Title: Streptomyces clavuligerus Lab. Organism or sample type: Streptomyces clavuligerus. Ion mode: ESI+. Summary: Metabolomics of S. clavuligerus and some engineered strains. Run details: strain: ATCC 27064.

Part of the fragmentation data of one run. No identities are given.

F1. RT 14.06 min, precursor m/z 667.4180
244.0831 2
501.2822 15
502.2856 67
503.2886 100
586.3442 6
587.3457 22

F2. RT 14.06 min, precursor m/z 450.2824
81.0705 4
83.0860 3
95.0860 8
109.1015 5
123.0416 5
168.0631 10
195.1356 56
286.1775 16
338.3047 4
339.3085 32
406.2895 3
407.2955 100
433.2468 89
433.3272 5

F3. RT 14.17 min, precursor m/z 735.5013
97.0268 8
156.0395 15
169.0473 22
261.1460 16
269.1359 14
295.1516 18
325.1632 7
337.1643 6
355.1727 64
409.2532 6
425.2505 14
549.3766 7
635.4141 6
735.4948 100

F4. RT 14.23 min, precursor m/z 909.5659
79.0550 13
81.0705 14
83.0862 10
91.0547 12
93.0704 16
95.0863 15
105.0699 11
109.1018 10
135.1172 9
249.1104 16
293.2104 8
597.3437 8
599.3546 10
909.5670 100

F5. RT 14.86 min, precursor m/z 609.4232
81.0706 2
95.0861 2
147.0893 2
148.0733 100
166.0840 8
220.1671 9
327.2411 7
345.2511 11
389.2411 92
609.4210 50

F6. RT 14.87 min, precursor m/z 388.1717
118.8424 3
120.0649 3
120.0810 10
121.0336 2
166.0863 6
180.0994 7
196.0940 3
205.0839 12
211.1315 2
224.0896 8
250.2433 2
310.0897 4
326.1735 3
388.1731 100

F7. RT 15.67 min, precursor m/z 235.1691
70.0658 70
84.9600 100
105.0704 74
107.0859 50
111.0442 52
120.0812 89
134.1051 52
138.0550 51
144.0448 55
162.1367 56
190.0871 83
190.1679 78
218.1620 96
230.9568 80
